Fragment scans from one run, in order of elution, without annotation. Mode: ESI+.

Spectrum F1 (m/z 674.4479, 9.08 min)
107.9683 = 6 / 155.1411 = 7 / 173.1546 = 9 / 233.9199 = 6
283.8209 = 7 / 626.9732 = 12 / 627.4648 = 11 / 639.4365 = 7
640.4443 = 100 / 640.9437 = 68 / 641.4470 = 41 / 641.9504 = 24
653.4231 = 7 / 655.4252 = 11 / 655.9393 = 8 / 657.9285 = 7
670.4836 = 7 / 671.4355 = 10 / 671.4940 = 13 / 671.9726 = 12
672.4993 = 9 / 672.6511 = 7

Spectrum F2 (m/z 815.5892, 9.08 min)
115.1112 = 3 / 117.0892 = 3 / 173.1535 = 7 / 231.1952 = 3
369.2635 = 3 / 371.2398 = 4 / 640.4471 = 4 / 640.9462 = 3
804.0785 = 3 / 811.1172 = 4 / 811.6169 = 5 / 812.0916 = 74
812.5956 = 100 / 813.0959 = 56 / 813.5961 = 33

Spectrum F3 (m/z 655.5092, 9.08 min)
173.1506 = 4 / 243.1745 = 4 / 291.2096 = 4 / 298.7385 = 5
299.2378 = 5 / 331.2370 = 5 / 337.7493 = 4 / 376.2545 = 4
438.9911 = 5 / 603.9089 = 4 / 626.9761 = 20 / 627.4712 = 12
627.9737 = 7 / 629.0021 = 4 / 629.9597 = 6 / 630.4440 = 5
644.7666 = 4 / 651.9835 = 81 / 652.4851 = 100 / 652.9848 = 52
653.4812 = 47 / 653.9948 = 13

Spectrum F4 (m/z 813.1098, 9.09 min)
115.1119 = 10 / 117.0906 = 8 / 173.1533 = 19 / 174.1535 = 3
175.1316 = 4 / 231.1950 = 8 / 232.1951 = 3 / 233.1732 = 4
289.2370 = 2 / 291.2132 = 2 / 369.2603 = 2 / 429.2811 = 2
640.9487 = 2 / 801.0958 = 3 / 809.6163 = 74 / 810.1163 = 100
810.6180 = 60 / 811.1182 = 30

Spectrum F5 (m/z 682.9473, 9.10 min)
115.0807 = 6 / 184.9042 = 6 / 357.2866 = 6 / 503.8230 = 6
543.3307 = 7 / 622.9165 = 6 / 623.4095 = 7 / 626.4164 = 6
626.9888 = 9 / 629.3906 = 7 / 639.8583 = 6 / 640.4432 = 100
640.9436 = 77 / 641.4457 = 26 / 641.9502 = 11 / 648.4332 = 7
657.4194 = 13 / 657.9138 = 10 / 658.4161 = 6 / 658.9381 = 11
663.4498 = 6 / 679.4534 = 7

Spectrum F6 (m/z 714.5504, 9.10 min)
158.1268 = 11 / 174.1592 = 11 / 176.1036 = 10 / 199.1687 = 11
211.1697 = 10 / 215.1493 = 10 / 334.8651 = 11 / 425.2207 = 10
629.9793 = 11 / 640.4464 = 100 / 640.9454 = 39 / 641.4457 = 22
641.9459 = 16 / 676.3992 = 10 / 678.9042 = 10 / 682.9359 = 20
703.8601 = 10 / 706.0172 = 14 / 706.5087 = 10 / 711.4086 = 14
711.5699 = 17 / 711.9031 = 25

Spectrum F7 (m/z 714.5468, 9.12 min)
115.1105 = 15 / 117.0910 = 15 / 157.1223 = 21 / 175.1314 = 23
182.1301 = 17 / 206.1384 = 17 / 270.7021 = 17 / 638.4551 = 16
640.4442 = 99 / 640.9462 = 100 / 641.4442 = 63 / 641.9682 = 21
657.9178 = 21 / 672.9187 = 19 / 706.5317 = 15 / 710.3963 = 22
710.9117 = 20 / 711.4029 = 21 / 711.9132 = 52 / 712.0099 = 22
712.9011 = 20 / 713.0170 = 19

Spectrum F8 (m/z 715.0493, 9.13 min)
157.1220 = 37 / 191.0646 = 23 / 216.1684 = 25 / 233.1735 = 32
262.2094 = 22 / 272.1893 = 28 / 329.3148 = 21 / 350.2939 = 24
589.9568 = 22 / 640.4424 = 93 / 640.9402 = 100 / 641.4432 = 46
648.4434 = 22 / 660.4858 = 22 / 669.4296 = 22 / 706.0175 = 26
706.5276 = 32 / 707.0184 = 30 / 712.0086 = 25 / 712.4177 = 21
712.4896 = 27 / 712.5938 = 21

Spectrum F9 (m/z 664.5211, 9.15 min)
115.0771 = 5 / 115.1106 = 6 / 173.1506 = 6 / 175.1341 = 3
185.1341 = 3 / 231.1963 = 4 / 233.1782 = 4 / 327.7646 = 4
381.9446 = 4 / 389.2529 = 4 / 627.9778 = 3 / 656.4876 = 5
656.9982 = 3 / 657.5041 = 8 / 658.4886 = 6 / 658.8162 = 4
658.9766 = 3 / 659.4952 = 6 / 660.4688 = 3 / 662.5057 = 10
662.8457 = 7 / 664.5121 = 100

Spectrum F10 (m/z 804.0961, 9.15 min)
115.1111 = 25 / 117.0910 = 22 / 173.1524 = 51 / 174.1563 = 6
175.1334 = 15 / 214.1549 = 6 / 231.1949 = 36 / 232.1948 = 5
233.1746 = 26 / 234.1786 = 5 / 269.7204 = 7 / 270.2215 = 7
289.2358 = 14 / 298.7398 = 10 / 301.2202 = 9 / 327.7617 = 8
347.2766 = 10 / 356.7819 = 5 / 385.8019 = 6 / 801.1030 = 71
801.6061 = 100 / 802.1025 = 46

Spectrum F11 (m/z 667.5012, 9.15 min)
99.0758 = 6 / 115.1112 = 10 / 117.0917 = 11 / 173.1516 = 8
175.1314 = 6 / 231.1952 = 7 / 233.1693 = 6 / 255.2380 = 6
291.2151 = 8 / 327.7557 = 6 / 448.3025 = 6 / 640.4496 = 8
640.9502 = 7 / 656.0036 = 6 / 656.4983 = 13 / 658.9679 = 6
664.5111 = 89 / 664.8134 = 8 / 665.0121 = 100 / 665.1768 = 7
665.5120 = 35 / 665.8021 = 9

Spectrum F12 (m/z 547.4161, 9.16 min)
117.0899 = 33 / 118.0946 = 33 / 173.1540 = 37 / 185.1333 = 54
215.1231 = 31 / 233.1771 = 35 / 243.1761 = 33 / 269.7186 = 57
289.2347 = 37 / 291.2157 = 31 / 298.7406 = 62 / 301.2162 = 34
301.7241 = 30 / 302.2096 = 31 / 388.2808 = 38 / 487.3238 = 31
540.0773 = 38 / 540.4135 = 78 / 541.7327 = 36 / 542.0629 = 100
542.3980 = 45 / 543.3791 = 44

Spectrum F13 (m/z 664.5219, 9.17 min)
115.0756 = 31 / 117.0904 = 88 / 173.1535 = 42 / 175.1339 = 22
231.1933 = 40 / 233.1758 = 31 / 241.2061 = 30 / 269.7150 = 22
273.2079 = 26 / 289.2329 = 23 / 299.2386 = 21 / 429.2849 = 26
485.3380 = 22 / 563.3734 = 30 / 655.9974 = 100 / 656.4973 = 65
656.9998 = 55 / 657.5002 = 23 / 658.4771 = 40 / 658.9822 = 35
662.5109 = 23 / 662.8324 = 53

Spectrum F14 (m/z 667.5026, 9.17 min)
115.0721 = 4 / 115.1107 = 12 / 117.0901 = 10 / 173.1527 = 24
174.1579 = 4 / 175.1325 = 5 / 231.1981 = 5 / 233.1735 = 5
269.7200 = 5 / 356.7823 = 3 / 371.2375 = 4 / 389.2477 = 4
655.9986 = 10 / 656.4966 = 13 / 657.0004 = 5 / 657.5046 = 3
658.4794 = 3 / 658.9775 = 5 / 659.4739 = 4 / 664.5091 = 100
665.0115 = 82 / 665.5132 = 60

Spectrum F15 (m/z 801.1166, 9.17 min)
115.1121 = 33 / 117.0902 = 18 / 173.1526 = 100 / 174.1557 = 21
175.1323 = 20 / 231.1947 = 51 / 232.1974 = 10 / 233.1734 = 31
234.1766 = 10 / 269.7175 = 20 / 272.1992 = 10 / 289.2356 = 16
291.2178 = 12 / 298.7398 = 22 / 299.2417 = 10 / 327.7598 = 19
347.2794 = 11 / 356.7811 = 18 / 357.2822 = 10 / 385.8048 = 13
386.3036 = 11 / 414.8225 = 13

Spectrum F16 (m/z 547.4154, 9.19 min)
117.0877 = 20 / 173.1545 = 56 / 214.1533 = 59 / 233.1754 = 60
243.1748 = 72 / 266.8517 = 22 / 272.1941 = 27 / 298.7417 = 27
301.2191 = 42 / 327.7571 = 20 / 359.2659 = 21 / 540.0841 = 74
540.4170 = 46 / 540.7524 = 38 / 541.7284 = 59 / 542.0651 = 100
542.3975 = 49 / 542.7311 = 31 / 543.3778 = 29 / 544.0460 = 22
545.3576 = 21 / 545.7542 = 38

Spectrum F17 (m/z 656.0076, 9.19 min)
115.1116 = 95 / 117.0927 = 49 / 173.1525 = 100 / 174.1565 = 25
175.1341 = 32 / 214.1539 = 28 / 231.1952 = 62 / 232.1928 = 28
233.1735 = 25 / 241.2038 = 43 / 243.1737 = 58 / 269.7173 = 80
270.2207 = 35 / 289.2366 = 27 / 291.2175 = 26 / 298.7382 = 72
301.2202 = 44 / 307.7441 = 25 / 327.7581 = 41 / 328.2649 = 26
603.4144 = 27 / 653.4901 = 69

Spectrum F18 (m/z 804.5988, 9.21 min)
115.1112 = 41 / 117.0907 = 33 / 173.1536 = 100 / 174.1557 = 9
175.1316 = 19 / 231.1948 = 52 / 232.1971 = 10 / 233.1740 = 36
269.7189 = 12 / 272.1961 = 7 / 289.2369 = 11 / 291.2150 = 12
298.7382 = 13 / 299.2397 = 7 / 327.7591 = 12 / 328.2632 = 7
330.2373 = 7 / 356.7798 = 13 / 801.1017 = 64 / 801.6027 = 77
802.1057 = 40 / 802.6067 = 12

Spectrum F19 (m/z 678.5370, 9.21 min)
115.1101 = 39 / 160.1394 = 11 / 173.1524 = 39 / 243.1650 = 12
256.2395 = 12 / 337.1042 = 20 / 342.2893 = 12 / 365.1337 = 17
438.8991 = 12 / 496.2696 = 11 / 512.7203 = 12 / 542.3441 = 12
633.3992 = 11 / 641.4549 = 11 / 663.4579 = 13 / 664.4747 = 14
670.5215 = 14 / 670.6566 = 14 / 674.9738 = 100 / 675.4754 = 76
675.9758 = 74 / 676.4759 = 20

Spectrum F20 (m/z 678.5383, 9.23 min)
115.0772 = 9 / 115.1130 = 17 / 117.0917 = 10 / 118.1011 = 6
173.1523 = 28 / 233.1731 = 7 / 234.1783 = 6 / 251.1571 = 6
255.2323 = 9 / 282.8603 = 7 / 309.2023 = 8 / 365.1348 = 9
496.2722 = 9 / 655.9864 = 7 / 670.0132 = 17 / 670.5130 = 14
674.9724 = 95 / 675.4755 = 100 / 675.9772 = 46 / 676.4791 = 29
676.9518 = 9 / 676.9871 = 11

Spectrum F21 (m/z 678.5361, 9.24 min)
115.1108 = 16 / 117.0900 = 18 / 173.1544 = 21 / 233.1763 = 9
255.2299 = 19 / 397.2525 = 6 / 551.3148 = 6 / 666.4477 = 9
666.9691 = 8 / 667.4708 = 10 / 667.9639 = 8 / 670.0121 = 10
670.5110 = 6 / 671.0164 = 6 / 671.5130 = 8 / 674.9723 = 100
675.4765 = 87 / 675.5963 = 6 / 675.9783 = 69 / 676.4087 = 8
676.4728 = 21 / 676.9776 = 18

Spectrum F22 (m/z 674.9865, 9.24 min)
115.1110 = 12 / 117.0906 = 26 / 173.1528 = 28 / 175.1304 = 8
232.2019 = 8 / 233.1711 = 9 / 255.2310 = 9 / 270.2477 = 7
347.2807 = 8 / 365.1369 = 9 / 539.2789 = 7 / 617.3992 = 7
666.4602 = 19 / 666.9645 = 11 / 667.4614 = 8 / 669.9644 = 8
670.0210 = 17 / 670.5212 = 12 / 670.9693 = 60 / 671.4744 = 100
671.9704 = 18 / 672.5113 = 10

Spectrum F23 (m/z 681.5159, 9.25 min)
115.1097 = 8 / 173.1528 = 10 / 175.1336 = 3 / 231.1955 = 4
233.1762 = 4 / 255.2299 = 3 / 269.7184 = 4 / 313.2019 = 3
655.9996 = 4 / 656.4903 = 3 / 663.4558 = 3 / 670.0009 = 8
671.0133 = 5 / 676.5133 = 5 / 677.4539 = 10 / 677.9526 = 23
678.4573 = 24 / 678.5270 = 100 / 678.9572 = 8 / 679.0279 = 97
679.5302 = 44 / 681.5074 = 46

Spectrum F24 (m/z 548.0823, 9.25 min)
115.1123 = 57 / 117.0907 = 53 / 173.1526 = 100 / 185.1350 = 31
214.1590 = 36 / 231.1960 = 28 / 233.1715 = 39 / 243.1753 = 61
269.7206 = 29 / 285.8660 = 35 / 298.7387 = 41 / 301.2160 = 44
447.3002 = 28 / 539.9103 = 31 / 540.4110 = 82 / 540.7475 = 34
541.7282 = 69 / 542.0637 = 45 / 542.4014 = 48 / 543.3800 = 79
543.7138 = 43 / 546.0956 = 30

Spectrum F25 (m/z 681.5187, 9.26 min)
115.1099 = 5 / 117.0927 = 3 / 173.1528 = 9 / 174.1556 = 2
231.1929 = 3 / 255.2340 = 4 / 656.0002 = 3 / 656.5002 = 3
670.0176 = 7 / 670.5162 = 2 / 671.0093 = 2 / 671.5154 = 2
677.4507 = 7 / 677.9521 = 21 / 678.4556 = 14 / 678.5252 = 85
678.8146 = 3 / 678.9497 = 12 / 679.0281 = 100 / 679.4658 = 3
679.5303 = 41 / 679.6492 = 3

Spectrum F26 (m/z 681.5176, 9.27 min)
117.0902 = 3 / 173.1516 = 7 / 231.1966 = 4 / 255.2284 = 2
655.9955 = 5 / 656.5058 = 3 / 670.0082 = 3 / 670.5128 = 4
671.0154 = 2 / 677.4548 = 3 / 677.9529 = 16 / 678.4559 = 14
678.5249 = 69 / 678.9581 = 8 / 679.0270 = 100 / 679.4624 = 3
679.5275 = 33 / 679.9539 = 3

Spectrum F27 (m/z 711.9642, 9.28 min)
117.0920 = 9 / 173.1505 = 16 / 243.0781 = 9 / 298.7425 = 9
329.2351 = 9 / 380.2794 = 9 / 630.3735 = 10 / 660.4699 = 9
669.4643 = 97 / 669.9684 = 100 / 670.4654 = 29 / 670.9648 = 15
677.4540 = 14 / 678.9610 = 9 / 680.9622 = 9 / 685.4246 = 10
686.9312 = 19 / 687.4410 = 12 / 695.4825 = 9 / 707.9431 = 11
708.5815 = 10 / 711.9546 = 75

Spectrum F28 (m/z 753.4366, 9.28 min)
161.1159 = 4 / 173.1514 = 3 / 255.1585 = 3 / 299.2341 = 3
331.2077 = 3 / 340.1061 = 3 / 561.7949 = 3 / 568.9473 = 3
613.4814 = 3 / 669.4648 = 100 / 669.9669 = 86 / 670.4659 = 21
670.9706 = 12 / 671.3206 = 3 / 671.4736 = 5 / 671.9647 = 5
677.4440 = 3 / 677.9408 = 4 / 687.4235 = 5 / 688.9179 = 3
745.9509 = 3 / 751.5706 = 10

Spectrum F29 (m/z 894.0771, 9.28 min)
115.1116 = 8 / 117.0897 = 8 / 173.1509 = 22 / 233.1733 = 9
347.2827 = 6 / 485.3506 = 6 / 669.4633 = 11 / 669.9695 = 7
670.4646 = 8 / 809.6146 = 20 / 810.1191 = 27 / 810.6132 = 13
811.1218 = 7 / 812.0919 = 50 / 812.5934 = 42 / 813.1031 = 24
813.5933 = 7 / 814.5737 = 67 / 815.0700 = 100 / 815.5725 = 33
816.0717 = 19 / 892.1291 = 7

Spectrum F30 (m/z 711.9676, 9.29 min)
143.9875 = 9 / 231.2666 = 9 / 233.1176 = 11 / 247.0543 = 9
274.1476 = 9 / 364.7813 = 9 / 418.6538 = 9 / 484.3050 = 9
572.3621 = 9 / 640.4770 = 9 / 657.0052 = 9 / 669.4658 = 100
669.9705 = 100 / 670.1119 = 12 / 670.4685 = 29 / 670.6049 = 10
670.9653 = 10 / 677.4553 = 14 / 677.9623 = 14 / 684.4843 = 10
687.4296 = 11 / 708.5191 = 13

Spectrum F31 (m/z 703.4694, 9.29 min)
117.0905 = 6 / 324.7735 = 7 / 347.1305 = 6 / 367.2384 = 6
371.2498 = 6 / 457.2937 = 7 / 640.4266 = 7 / 658.5018 = 6
669.4644 = 100 / 669.7957 = 6 / 669.8483 = 6 / 669.9677 = 81
670.4677 = 47 / 670.9630 = 9 / 683.9646 = 10 / 684.4497 = 10
684.9521 = 6 / 692.4987 = 6 / 700.0216 = 7 / 700.9897 = 12
701.0229 = 9 / 703.4666 = 28

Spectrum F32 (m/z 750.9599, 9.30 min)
117.0905 = 3 / 173.1513 = 7 / 597.3484 = 4 / 666.9840 = 19
667.4883 = 13 / 667.9963 = 8 / 669.4638 = 100 / 669.6143 = 4
669.8848 = 5 / 669.9662 = 86 / 670.4676 = 39 / 670.9703 = 11
671.4717 = 6 / 677.4574 = 9 / 677.9567 = 4 / 686.9468 = 5
747.0389 = 5 / 747.9329 = 5 / 748.5239 = 6 / 748.9033 = 6
749.0153 = 6 / 749.4055 = 5

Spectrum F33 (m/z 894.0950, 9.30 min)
115.1105 = 11 / 117.0914 = 13 / 173.1522 = 18 / 174.1560 = 13
231.1894 = 10 / 234.1797 = 8 / 369.2567 = 10 / 487.3256 = 8
655.3551 = 7 / 669.4645 = 23 / 669.9617 = 14 / 809.6110 = 40
810.1220 = 32 / 810.6260 = 7 / 812.0958 = 70 / 812.5990 = 58
813.0915 = 34 / 814.5679 = 100 / 815.0713 = 80 / 815.5758 = 38
816.0756 = 10 / 824.0514 = 8

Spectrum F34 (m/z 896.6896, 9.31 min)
115.1103 = 10 / 173.1501 = 19 / 233.1736 = 10 / 289.2331 = 8
429.2843 = 8 / 668.4548 = 9 / 669.4633 = 22 / 669.9664 = 9
670.4611 = 8 / 811.9798 = 8 / 812.0905 = 22 / 812.5923 = 42
813.0927 = 25 / 813.5980 = 13 / 814.5714 = 100 / 815.0728 = 88
815.5699 = 44 / 816.0798 = 40 / 816.5729 = 15 / 817.0632 = 8
895.1155 = 11 / 896.6781 = 51

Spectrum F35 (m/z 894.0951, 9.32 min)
115.1109 = 28 / 173.1525 = 35 / 174.1566 = 12 / 231.1978 = 14
233.1784 = 13 / 669.4705 = 38 / 669.9659 = 16 / 670.4712 = 12
809.6167 = 51 / 810.1123 = 27 / 810.6194 = 18 / 812.0890 = 53
812.5901 = 64 / 813.0892 = 38 / 813.5878 = 37 / 814.1038 = 15
814.5695 = 84 / 815.0729 = 100 / 815.5732 = 55 / 816.0759 = 17
891.6531 = 19 / 892.1361 = 13

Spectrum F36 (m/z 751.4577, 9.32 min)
233.1693 = 2 / 655.9996 = 3 / 666.9991 = 5 / 667.2577 = 3
667.4918 = 7 / 668.0005 = 5 / 668.5031 = 3 / 669.4653 = 100
669.7237 = 2 / 669.9681 = 56 / 670.3393 = 4 / 670.4693 = 22
670.9736 = 15 / 671.4741 = 5 / 674.1727 = 2 / 677.9708 = 4
747.9054 = 2 / 748.5101 = 6 / 748.9103 = 5 / 749.0051 = 6
749.5231 = 6 / 749.5612 = 3

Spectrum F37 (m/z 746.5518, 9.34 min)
115.0743 = 6 / 117.0893 = 12 / 143.0658 = 7 / 157.1215 = 22
173.1534 = 6 / 233.1832 = 6 / 281.2428 = 6 / 307.2641 = 16
664.5067 = 10 / 665.0185 = 7 / 666.9816 = 10 / 667.4888 = 19
667.9901 = 8 / 669.3651 = 6 / 669.4628 = 100 / 669.9697 = 41
670.4720 = 18 / 670.9708 = 10 / 743.2659 = 7 / 743.5580 = 43
744.0583 = 33 / 744.5529 = 17

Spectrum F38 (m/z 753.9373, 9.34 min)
173.1558 = 4 / 391.8856 = 3 / 467.8126 = 4 / 601.4179 = 6
636.8045 = 3 / 639.9541 = 3 / 669.4675 = 100 / 669.7766 = 3
669.9673 = 55 / 670.0726 = 5 / 670.4725 = 34 / 670.9698 = 14
677.4703 = 6 / 679.5470 = 3 / 684.4691 = 3 / 712.4654 = 3
738.5178 = 5 / 745.5441 = 5 / 751.4458 = 3 / 751.5674 = 14
752.0700 = 10 / 752.1326 = 3

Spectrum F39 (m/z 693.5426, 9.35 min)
101.0962 = 90 / 115.1140 = 60 / 117.0901 = 50 / 173.1525 = 94
214.1504 = 48 / 231.1970 = 48 / 233.1720 = 52 / 249.1698 = 52
255.2287 = 65 / 269.7164 = 69 / 298.7428 = 48 / 405.3136 = 48
409.8008 = 48 / 428.7706 = 50 / 655.9960 = 71 / 669.4648 = 100
676.6481 = 58 / 683.8090 = 56 / 685.5212 = 69 / 687.4976 = 75
689.9863 = 77 / 691.5668 = 69

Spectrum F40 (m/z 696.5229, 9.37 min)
115.1104 = 10 / 117.0915 = 12 / 173.1523 = 16 / 174.1526 = 6
175.1315 = 5 / 231.1948 = 4 / 234.1816 = 4 / 270.2152 = 4
291.2157 = 5 / 371.2379 = 4 / 485.3513 = 3 / 530.9125 = 4
656.0002 = 4 / 669.4645 = 9 / 685.0208 = 9 / 685.5211 = 10
686.0222 = 10 / 692.7598 = 3 / 693.5320 = 100 / 693.6049 = 5
694.0338 = 97 / 694.5340 = 46

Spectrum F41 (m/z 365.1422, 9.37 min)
141.1061 = 100 / 151.0968 = 91 / 192.9408 = 87

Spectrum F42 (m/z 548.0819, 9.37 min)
115.1130 = 38 / 116.1154 = 24 / 117.0909 = 27 / 173.1527 = 34
241.2013 = 29 / 243.1738 = 27 / 269.7176 = 62 / 272.2002 = 41
289.2386 = 31 / 298.7411 = 23 / 301.2206 = 27 / 327.7620 = 24
330.2388 = 25 / 540.0864 = 34 / 540.4101 = 66 / 540.7487 = 23
541.7344 = 49 / 542.0648 = 100 / 542.4034 = 54 / 542.7330 = 46
543.3815 = 42 / 543.7183 = 31

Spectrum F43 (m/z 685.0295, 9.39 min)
115.1114 = 46 / 117.0908 = 54 / 173.1532 = 67 / 175.1321 = 27
227.2011 = 27 / 231.1942 = 67 / 233.1734 = 25 / 269.7170 = 31
272.2057 = 30 / 289.2369 = 26 / 291.2133 = 75 / 298.7411 = 56
385.8089 = 27 / 504.3690 = 35 / 677.8290 = 33 / 678.1533 = 35
679.4744 = 28 / 681.4993 = 100 / 682.0125 = 54 / 682.1771 = 37
682.5142 = 71 / 683.4975 = 59

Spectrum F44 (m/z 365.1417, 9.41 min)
123.0896 = 88 / 133.0872 = 96 / 151.0966 = 77 / 152.0929 = 73
163.0827 = 85 / 179.0922 = 100 / 226.0207 = 73

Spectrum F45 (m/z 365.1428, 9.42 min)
223.1456 = 87 / 337.2049 = 100

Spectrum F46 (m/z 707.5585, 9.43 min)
115.1115 = 22 / 117.0922 = 15 / 173.1534 = 22 / 231.1940 = 12
290.2406 = 9 / 307.2643 = 20 / 323.2939 = 19 / 365.1382 = 18
669.4627 = 16 / 685.5253 = 14 / 697.6552 = 11 / 698.9214 = 10
699.5372 = 15 / 702.9692 = 9 / 703.9983 = 73 / 704.4926 = 100
704.5965 = 14 / 705.0001 = 70 / 705.4980 = 34 / 705.5659 = 21
705.6052 = 11 / 705.9949 = 11

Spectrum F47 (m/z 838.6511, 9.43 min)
115.1112 = 40 / 117.0911 = 23 / 118.0968 = 17 / 173.1537 = 100
174.1619 = 16 / 175.1331 = 47 / 213.2493 = 16 / 231.1934 = 55
233.1750 = 18 / 243.1712 = 19 / 289.2321 = 34 / 445.3039 = 18
585.3250 = 17 / 621.4257 = 25 / 698.4821 = 24 / 698.9866 = 23
814.5635 = 23 / 818.5819 = 17 / 830.6261 = 17 / 835.5425 = 26
836.1388 = 21 / 836.6248 = 35

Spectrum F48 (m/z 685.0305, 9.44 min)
115.1115 = 42 / 117.0904 = 21 / 173.1527 = 100 / 174.1550 = 10
175.1322 = 14 / 231.1947 = 31 / 233.1747 = 31 / 243.1768 = 14
269.7194 = 45 / 270.2198 = 14 / 272.1966 = 19 / 289.2368 = 17
291.2150 = 11 / 298.7399 = 36 / 301.2175 = 14 / 327.7604 = 22
330.2364 = 10 / 347.2770 = 11 / 356.7800 = 19 / 359.2607 = 9
682.5126 = 11 / 683.4965 = 11

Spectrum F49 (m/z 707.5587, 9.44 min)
115.1104 = 14 / 117.0924 = 10 / 173.1526 = 16 / 174.1551 = 13
231.1941 = 11 / 233.1729 = 10 / 309.2805 = 7 / 365.1372 = 13
618.3913 = 9 / 685.0079 = 6 / 695.4785 = 10 / 695.9794 = 12
696.4897 = 7 / 699.5296 = 13 / 703.9979 = 67 / 704.4963 = 100
704.5938 = 6 / 704.9977 = 57 / 705.0700 = 8 / 705.4976 = 39
705.5892 = 7 / 705.9944 = 22

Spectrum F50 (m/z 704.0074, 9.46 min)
115.1115 = 43 / 117.0925 = 19 / 173.1540 = 25 / 231.1933 = 22
365.1389 = 11 / 620.4301 = 11 / 669.4595 = 15 / 685.5018 = 14
695.4806 = 19 / 696.4890 = 32 / 696.6423 = 11 / 699.0208 = 11
699.4764 = 22 / 699.5331 = 14 / 699.9919 = 100 / 700.4923 = 90
700.9940 = 84 / 701.5467 = 23 / 701.7576 = 11

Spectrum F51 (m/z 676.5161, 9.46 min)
115.1112 = 27 / 116.1171 = 15 / 117.0911 = 31 / 173.1516 = 100
174.1574 = 14 / 175.1328 = 40 / 231.1940 = 83 / 232.2005 = 14
233.1751 = 50 / 255.2286 = 13 / 289.2384 = 36 / 290.2261 = 22
291.2154 = 31 / 347.2824 = 19 / 349.2572 = 31 / 365.1353 = 23
367.2733 = 15 / 407.2992 = 13 / 465.3389 = 30 / 524.3882 = 18
561.4086 = 15 / 674.9766 = 17

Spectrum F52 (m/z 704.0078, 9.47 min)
115.1124 = 16 / 117.0893 = 9 / 118.0968 = 5 / 173.1526 = 38
174.1568 = 5 / 231.1934 = 11 / 365.1345 = 10 / 443.2789 = 7
503.3122 = 6 / 521.3069 = 6 / 560.3522 = 5 / 637.3468 = 6
675.4329 = 5 / 695.4761 = 11 / 695.9874 = 10 / 696.4852 = 7
699.0185 = 12 / 699.4894 = 15 / 699.9914 = 100 / 700.4942 = 44
700.9978 = 19

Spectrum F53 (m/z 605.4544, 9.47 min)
115.1092 = 18 / 173.1544 = 29 / 175.1328 = 16 / 212.1852 = 11
233.1760 = 33 / 298.7405 = 17 / 327.7616 = 24 / 561.4045 = 15
581.8865 = 12 / 597.9514 = 15 / 598.4506 = 45 / 598.7888 = 28
599.7650 = 25 / 600.1075 = 31 / 600.4365 = 14 / 600.7690 = 20
601.4252 = 19 / 601.7777 = 11 / 602.4214 = 15 / 603.4868 = 15
603.7915 = 12 / 605.4470 = 100

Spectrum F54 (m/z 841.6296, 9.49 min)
99.0830 = 3 / 115.1106 = 11 / 117.0911 = 4 / 173.1529 = 26
175.1328 = 3 / 231.1922 = 5 / 232.1966 = 2 / 233.1765 = 10
369.2578 = 3 / 371.2407 = 2 / 429.2819 = 2 / 661.4957 = 2
698.4891 = 6 / 698.9894 = 3 / 699.4919 = 3 / 740.9654 = 2
796.5324 = 2 / 830.1184 = 3 / 837.8915 = 3 / 838.6371 = 98
839.1383 = 100 / 839.6403 = 49

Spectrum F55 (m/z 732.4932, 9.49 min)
115.1084 = 8 / 231.1246 = 6 / 231.1971 = 6 / 255.1904 = 6
295.2650 = 6 / 434.2964 = 7 / 595.3145 = 6 / 681.4452 = 7
698.4855 = 65 / 698.9875 = 100 / 699.0760 = 7 / 699.4877 = 50
699.9917 = 11 / 709.4626 = 6 / 713.3815 = 6 / 728.9608 = 10
729.4781 = 11 / 729.5516 = 12 / 729.7393 = 6 / 730.0388 = 7
730.5359 = 10 / 730.5845 = 10

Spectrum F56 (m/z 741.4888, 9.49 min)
191.0234 = 10 / 214.1503 = 9 / 219.0278 = 8 / 257.0390 = 15
283.2583 = 8 / 300.1911 = 11 / 367.1396 = 8 / 603.7947 = 9
652.0565 = 8 / 668.8353 = 12 / 682.4420 = 9 / 686.0305 = 8
698.4869 = 100 / 698.9901 = 60 / 699.4949 = 63 / 700.5000 = 11
706.4727 = 13 / 706.9703 = 15 / 707.4775 = 12 / 739.0376 = 9
739.5445 = 11 / 739.6153 = 12

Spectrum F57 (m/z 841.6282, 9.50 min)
115.1130 = 2 / 117.0898 = 6 / 173.1520 = 11 / 175.1316 = 6
231.1958 = 5 / 233.1738 = 6 / 269.7180 = 2 / 289.2354 = 2
347.2772 = 3 / 698.9886 = 3 / 830.1191 = 3 / 830.6171 = 2
838.6359 = 71 / 839.1385 = 100 / 839.6376 = 79

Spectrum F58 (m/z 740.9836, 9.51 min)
175.1299 = 6 / 189.0090 = 7 / 204.1763 = 8 / 257.0485 = 8
297.2803 = 8 / 327.7974 = 6 / 489.2392 = 7 / 686.7958 = 6
687.4662 = 7 / 698.4832 = 100 / 698.9828 = 83 / 699.4868 = 40
699.9926 = 14 / 700.4863 = 11 / 707.4713 = 12 / 714.4704 = 7
715.4523 = 10 / 715.9584 = 11 / 716.4469 = 9 / 717.9499 = 7
738.5348 = 6 / 738.6113 = 9

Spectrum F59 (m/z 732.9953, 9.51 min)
135.1178 = 8 / 160.9923 = 7 / 175.1287 = 8 / 189.0008 = 7
191.0343 = 7 / 233.1874 = 8 / 260.1400 = 9 / 269.2418 = 11
269.8751 = 7 / 357.3016 = 9 / 367.1813 = 8 / 482.2372 = 7
501.3537 = 9 / 578.8445 = 7 / 698.4879 = 100 / 698.9893 = 67
699.4885 = 40 / 699.9976 = 10 / 706.9879 = 7 / 712.9750 = 14
713.4708 = 7 / 713.9760 = 7

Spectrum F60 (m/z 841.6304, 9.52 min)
115.1115 = 7 / 117.0914 = 8 / 173.1533 = 13 / 175.1344 = 3
231.1966 = 4 / 233.1721 = 4 / 289.2364 = 2 / 371.2358 = 2
838.6371 = 82 / 839.1392 = 100 / 839.6392 = 45

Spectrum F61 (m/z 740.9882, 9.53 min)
107.9683 = 9 / 115.0758 = 10 / 243.0690 = 9 / 369.1347 = 8
471.0175 = 9 / 476.3180 = 10 / 542.8121 = 9 / 680.9661 = 13
681.4661 = 24 / 681.9696 = 13 / 689.4666 = 9 / 698.1891 = 9
698.4860 = 100 / 698.6668 = 9 / 698.9897 = 87 / 699.4947 = 33
700.1900 = 9 / 700.4836 = 14 / 706.4723 = 15 / 706.9728 = 9
715.4486 = 14 / 716.4509 = 10

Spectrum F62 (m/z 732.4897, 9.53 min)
117.0921 = 7 / 231.1246 = 8 / 233.1845 = 8 / 269.2693 = 7
269.7185 = 7 / 309.2686 = 7 / 351.1726 = 7 / 581.0856 = 7
685.5255 = 15 / 690.5241 = 7 / 698.4886 = 100 / 698.9880 = 83
699.4885 = 74 / 699.9899 = 10 / 700.4861 = 8 / 706.9702 = 7
711.9857 = 8 / 712.9693 = 7 / 714.4919 = 8 / 730.5154 = 8
730.5507 = 8 / 730.7872 = 7

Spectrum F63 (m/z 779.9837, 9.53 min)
117.0921 = 3 / 173.1481 = 3 / 214.1550 = 3 / 231.1891 = 3
385.8090 = 3 / 696.0090 = 19 / 696.5112 = 15 / 697.0174 = 8
697.5110 = 4 / 698.0093 = 3 / 698.4874 = 100 / 698.9917 = 78
699.4263 = 2 / 699.4885 = 33 / 699.9942 = 9 / 700.0961 = 2
700.4979 = 4 / 776.5912 = 4 / 776.9136 = 3 / 777.5515 = 5
778.0304 = 8 / 778.4290 = 5

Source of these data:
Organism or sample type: Homo sapiens
MS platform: maXis
Preparation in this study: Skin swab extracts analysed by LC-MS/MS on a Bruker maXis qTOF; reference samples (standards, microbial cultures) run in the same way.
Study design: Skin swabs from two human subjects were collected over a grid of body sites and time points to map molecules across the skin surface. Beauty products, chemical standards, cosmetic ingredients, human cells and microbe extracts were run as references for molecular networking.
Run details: material: skin swab
Data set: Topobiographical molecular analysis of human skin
